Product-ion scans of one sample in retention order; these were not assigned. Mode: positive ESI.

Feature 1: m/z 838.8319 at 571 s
[226.9514]=999
[158.9628]=342
[430.9153]=290
[362.9265]=198
[265.9637]=121
[586.3254]=85
[757.0287]=79
[294.9390]=75
[602.4207]=71
[198.9281]=65
[498.9033]=65
[174.7913]=64
[369.1894]=63
[532.1439]=63

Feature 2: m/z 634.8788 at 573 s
[226.9523]=999
[158.9645]=199
[227.9522]=170
[294.9387]=113
[90.9775]=110
[228.0452]=105
[430.9105]=86
[265.9615]=85
[243.2080]=83
[307.1852]=77
[391.1880]=77
[503.3070]=77
[226.9205]=76
[290.0302]=76

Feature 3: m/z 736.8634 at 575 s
[226.9519]=999
[158.9652]=609
[129.9876]=234
[602.5043]=175
[430.9125]=135
[362.9314]=122
[715.4564]=120
[184.0795]=118
[135.0101]=114
[469.2948]=112
[638.3478]=110
[703.5129]=110
[409.1760]=105
[411.3550]=105

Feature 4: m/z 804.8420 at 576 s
[226.9520]=999
[362.9249]=640
[158.9648]=474
[430.9140]=438
[498.9004]=272
[566.8939]=220
[634.8673]=184
[771.0103]=157
[768.4979]=131
[789.7621]=127
[803.2037]=127
[785.4314]=121
[747.2358]=117
[294.9386]=115

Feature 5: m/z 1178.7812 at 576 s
[226.9513]=999
[906.8268]=334
[770.8414]=331
[1042.7874]=284
[634.8766]=243
[838.8342]=238
[362.9275]=236
[566.8806]=236
[702.8710]=202
[974.8049]=202
[1178.7719]=184
[265.9627]=157
[1111.7695]=157
[1139.7722]=152

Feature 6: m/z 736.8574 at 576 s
[226.9514]=999
[362.9235]=455
[158.9646]=303
[430.9140]=226
[566.8849]=141
[634.8894]=119
[498.8978]=117
[567.8907]=114
[227.9567]=108
[294.9387]=108
[702.8417]=106
[265.9572]=93
[401.9312]=89
[431.9115]=88

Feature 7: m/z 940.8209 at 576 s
[226.9502]=999
[430.9108]=693
[362.9270]=619
[158.9650]=494
[498.8977]=422
[294.9398]=296
[770.8651]=268
[702.8593]=194
[566.8784]=188
[265.9636]=177
[635.8821]=142
[838.8435]=135
[634.8828]=131
[431.9017]=129

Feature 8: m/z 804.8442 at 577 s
[226.9514]=999
[430.9119]=471
[362.9266]=260
[158.9649]=195
[498.8989]=185
[702.8644]=132
[634.8702]=124
[294.9371]=120
[566.8827]=94
[770.8549]=71
[771.8523]=68
[401.9434]=61
[787.0250]=59
[265.9556]=53

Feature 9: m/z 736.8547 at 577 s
[226.9504]=999
[362.9230]=624
[430.9113]=589
[158.9638]=336
[498.9070]=264
[566.8880]=188
[294.9343]=134
[634.8800]=130
[702.8580]=92
[227.9589]=76
[431.9147]=61
[168.1022]=56
[723.9630]=52
[176.9746]=51

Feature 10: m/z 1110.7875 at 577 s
[226.9504]=999
[430.9122]=762
[362.9249]=602
[770.8498]=508
[702.8633]=455
[838.8338]=437
[498.8998]=429
[566.8884]=356
[634.8759]=314
[974.8067]=235
[906.8157]=178
[1042.8007]=167
[158.9636]=155
[1110.7959]=144

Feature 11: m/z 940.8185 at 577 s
[226.9511]=999
[430.9116]=529
[362.9253]=526
[702.8694]=300
[498.9017]=282
[158.9639]=251
[566.8828]=248
[634.8714]=219
[838.8376]=196
[294.9450]=166
[770.8366]=153
[401.9402]=135
[431.9126]=131
[906.8226]=116

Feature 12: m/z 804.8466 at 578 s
[226.9527]=999
[430.9153]=664
[362.9255]=347
[770.8509]=188
[702.8617]=158
[634.8672]=150
[566.8875]=144
[294.9407]=139
[158.9638]=125
[498.9009]=125
[227.9552]=91
[431.9167]=67
[228.9605]=62
[734.3142]=57

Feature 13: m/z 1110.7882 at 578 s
[226.9514]=999
[430.9117]=635
[362.9255]=475
[702.8575]=437
[498.8989]=375
[770.8513]=354
[634.8734]=319
[566.8839]=315
[838.8384]=264
[974.8193]=226
[906.8300]=216
[158.9642]=206
[294.9407]=147
[635.8854]=140

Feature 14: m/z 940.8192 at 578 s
[226.9523]=999
[430.9122]=751
[362.9283]=343
[498.9019]=312
[702.8553]=280
[566.8802]=264
[158.9632]=238
[294.9424]=217
[634.8799]=187
[838.8435]=168
[937.7062]=157
[431.9243]=131
[771.8510]=131
[227.9590]=126

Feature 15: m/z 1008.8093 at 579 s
[226.9504]=999
[158.9636]=274
[770.8564]=247
[498.9045]=243
[430.9127]=239
[838.8365]=195
[702.8681]=183
[362.9265]=179
[906.8267]=122
[294.9417]=113
[974.8062]=87
[975.8198]=86
[634.8754]=79
[566.8935]=75

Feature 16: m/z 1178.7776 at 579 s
[226.9520]=999
[430.9172]=689
[362.9258]=523
[158.9626]=257
[634.8751]=249
[566.8894]=218
[498.9009]=199
[770.8442]=180
[294.9398]=161
[702.8634]=159
[431.9237]=122
[363.9333]=101
[838.8251]=96
[704.8701]=84

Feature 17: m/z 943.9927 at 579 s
[226.9515]=999
[158.9630]=363
[362.9265]=169
[430.9113]=141
[228.9620]=139
[498.9042]=129
[941.6930]=110
[265.9679]=108
[442.8665]=101
[197.9769]=100
[286.9883]=95
[365.7819]=93
[357.2070]=86
[566.8871]=86

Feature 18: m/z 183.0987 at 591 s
[97.9686]=999
[113.9619]=238
[100.9338]=233
[141.9590]=211
[140.9505]=183
[112.9540]=179
[98.9602]=160
[114.9546]=144
[122.9730]=116
[146.9401]=114
[93.9742]=108
[115.9790]=102
[159.9408]=100
[116.9720]=99

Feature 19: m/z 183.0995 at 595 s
[97.9683]=999
[113.9638]=313
[98.9612]=201
[100.9334]=199
[141.9586]=174
[140.9557]=171
[126.9661]=164
[114.9375]=154
[116.9749]=138
[95.9753]=122
[112.9595]=122
[120.0423]=116
[101.9578]=112
[132.9796]=106

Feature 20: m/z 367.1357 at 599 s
[365.1355]=999
[365.1944]=143
[271.8895]=118
[232.8779]=107
[288.9471]=107
[136.9762]=95
[169.0319]=95
[357.1239]=95
[105.0327]=94
[160.0765]=90
[301.9693]=90
[231.1000]=88
[299.8995]=88
[332.3315]=88

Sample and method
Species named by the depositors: Homo sapiens
Instrument: maXis
Preparation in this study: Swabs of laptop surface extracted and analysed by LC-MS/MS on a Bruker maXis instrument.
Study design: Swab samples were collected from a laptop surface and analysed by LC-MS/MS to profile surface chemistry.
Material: laptop surface swab
Setting: laptop surface
Data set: laptop v3
